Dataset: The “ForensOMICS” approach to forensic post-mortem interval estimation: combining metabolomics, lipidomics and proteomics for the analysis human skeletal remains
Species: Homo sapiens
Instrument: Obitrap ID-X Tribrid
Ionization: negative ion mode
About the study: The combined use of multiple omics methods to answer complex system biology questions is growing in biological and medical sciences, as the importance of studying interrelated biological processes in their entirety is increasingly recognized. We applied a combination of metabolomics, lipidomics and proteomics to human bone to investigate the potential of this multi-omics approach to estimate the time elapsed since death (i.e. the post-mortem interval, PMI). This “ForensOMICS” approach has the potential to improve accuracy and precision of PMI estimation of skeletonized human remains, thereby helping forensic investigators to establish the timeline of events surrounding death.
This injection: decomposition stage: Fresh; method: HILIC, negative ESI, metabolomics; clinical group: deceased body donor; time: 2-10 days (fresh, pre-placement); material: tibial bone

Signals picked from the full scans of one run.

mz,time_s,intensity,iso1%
438.287,432,6.3e4,-
709.527,432,4.3e4,-
786.840,432,3.2e4,-
504.863,433,5.4e4,-
586.325,433,4.9e4,-
822.611,433,4.7e4,-
559.305,433,4.6e4,-
781.568,433,3.7e4,-
755.543,433,3.7e4,-
640.837,433,3.5e4,-
780.822,433,3.1e4,-
913.634,434,4.6e4,71
445.258,434,1.0e5,-
698.410,434,3.4e4,-
838.595,435,3.6e4,-
708.824,435,3.0e4,-
637.321,435,2.9e4,-
894.672,435,2.9e4,-
772.374,435,7.1e4,75
649.371,435,5.9e4,-
781.616,435,4.5e4,-
494.150,435,3.9e4,-
697.408,436,6.3e4,-
522.486,436,5.1e4,-
861.604,436,5.0e4,-
1029.681,436,4.6e4,-
831.559,436,3.1e4,-
572.341,436,4.2e4,-
607.504,437,1.5e5,40
421.279,437,4.2e4,-
862.607,438,4.7e4,-
662.501,438,4.5e4,46
612.519,438,3.7e4,-
683.543,438,3.6e4,-
634.470,438,3.3e4,53
808.634,438,1.3e5,-
637.514,438,4.6e4,60
739.534,438,4.0e4,-
482.331,439,8.8e4,-
552.497,439,8.4e4,43
831.582,439,4.0e4,-
605.334,439,3.9e4,-
758.575,439,3.5e4,-
712.480,440,1.1e5,54
666.490,440,9.9e4,41
695.542,440,8.1e4,45
634.344,440,3.0e4,-
801.547,440,3.1e4,-
919.599,441,3.1e4,78
788.578,442,1.1e5,56
681.529,442,7.2e4,51
809.612,442,6.9e4,57
803.598,442,3.6e4,-
919.686,442,1.2e5,67
1004.702,442,1.1e5,-
648.368,442,1.0e5,-
675.388,442,8.8e4,-
595.511,442,8.7e4,-
726.385,442,8.3e4,54
650.367,442,7.2e4,-
795.592,442,5.9e4,67
730.328,442,4.6e4,-
484.329,442,4.5e4,-
787.531,442,3.6e4,-
1101.689,442,3.5e4,-
700.411,442,3.0e4,-
1023.719,442,2.9e4,-
1055.697,443,1.1e5,71
611.498,443,5.0e4,44
377.299,443,3.7e4,-
777.547,443,3.5e4,-
584.479,444,7.8e4,-
439.282,444,7.4e4,-
720.408,444,6.9e4,-
814.594,444,6.4e4,65
751.408,444,4.0e4,-
491.315,444,3.9e4,-
441.279,444,3.3e4,-
561.345,444,3.2e4,-
844.413,444,3.0e4,-
914.532,444,7.3e4,64
755.565,444,6.6e4,54
563.429,444,6.4e4,27
517.298,444,5.5e4,-
698.511,444,3.7e4,-
908.514,444,3.4e4,-
755.351,445,3.9e4,-
982.519,445,3.6e4,-
1123.685,445,3.2e4,-
940.695,445,3.0e4,-
887.621,446,1.2e5,72
1049.783,446,1.2e5,68
412.121,446,4.2e4,-
798.424,446,4.2e4,46
793.543,446,4.2e4,-
768.529,446,3.9e4,-
655.361,446,3.0e4,-
689.392,446,7.7e4,-
519.388,446,6.3e4,-
1023.767,446,5.7e4,-
601.376,446,4.1e4,-
831.560,446,3.8e4,68
811.610,446,3.1e4,-
797.591,446,3.0e4,-
917.667,447,5.6e4,-
1110.516,447,3.6e4,-
815.562,447,3.2e4,-
846.591,447,3.1e4,-
781.578,448,1.6e5,46
1047.543,448,8.7e4,60
1041.525,448,8.2e4,-
837.643,448,4.9e4,56
913.634,448,4.5e4,56
895.546,448,4.2e4,-
1024.771,448,4.0e4,-
810.577,448,3.7e4,-
1037.513,448,3.1e4,-
833.553,448,1.2e5,49
827.559,448,1.0e5,46
792.585,448,8.0e4,80
901.540,448,7.5e4,42
1109.513,448,6.0e4,-
452.311,448,4.7e4,-
769.529,448,4.3e4,-
975.745,448,4.2e4,-
781.736,448,3.9e4,-
859.554,448,3.3e4,-
918.669,448,3.3e4,-
370.159,448,3.1e4,-
1177.500,448,3.0e4,-
973.538,449,1.3e5,53
860.570,449,5.7e4,-
612.388,449,3.6e4,-
940.546,450,9.0e4,46
794.545,450,6.4e4,53
1042.529,450,5.3e4,-
952.698,450,5.1e4,-
969.526,450,4.4e4,-
1115.530,450,4.1e4,67
1011.763,450,3.8e4,-
469.127,450,3.2e4,-
862.530,450,3.0e4,-
854.588,450,1.5e5,56
781.544,450,5.4e4,42
934.530,450,4.7e4,58
859.660,450,4.5e4,57
1008.533,450,4.1e4,69
1002.516,450,3.8e4,70
1051.793,450,3.5e4,-
903.539,450,3.4e4,-
1033.788,451,4.4e4,-
583.213,451,3.5e4,-
681.529,451,8.6e4,44
951.693,451,7.5e4,-
871.662,451,3.3e4,-
509.375,452,7.5e4,40
913.676,452,5.2e4,48
941.705,452,4.1e4,63
769.618,452,3.1e4,-
940.695,454,4.5e4,-
937.584,454,4.4e4,58
796.636,454,3.6e4,-
755.564,454,8.1e4,64
977.715,454,6.9e4,-
776.957,454,6.5e4,75
777.546,454,4.6e4,-
929.705,454,4.2e4,69
869.597,455,1.5e5,47
753.547,455,1.1e5,-
895.612,455,9.8e4,48
835.591,455,9.6e4,54
606.322,455,5.8e4,-
959.674,455,4.9e4,-
933.658,455,3.2e4,-
1034.793,455,3.0e4,-
795.633,455,6.8e4,-
775.531,455,6.6e4,61
943.722,455,6.3e4,63
684.337,455,5.1e4,44
917.706,455,4.8e4,-
949.693,455,4.1e4,-
730.574,455,3.3e4,-
570.508,456,5.7e4,41
1089.239,457,1.3e5,103
754.549,457,5.4e4,-
488.322,457,4.5e4,-
1168.256,457,4.1e4,73
1014.729,457,3.8e4,-
968.738,457,3.8e4,-
995.767,457,3.7e4,-
673.391,457,3.7e4,-
809.608,457,3.7e4,-
877.551,457,3.6e4,-
819.596,457,3.3e4,65
730.328,457,3.3e4,69
722.406,457,3.1e4,-
803.562,457,1.3e5,-
1116.257,457,1.0e5,109
773.376,457,4.3e4,-
871.549,457,4.2e4,-
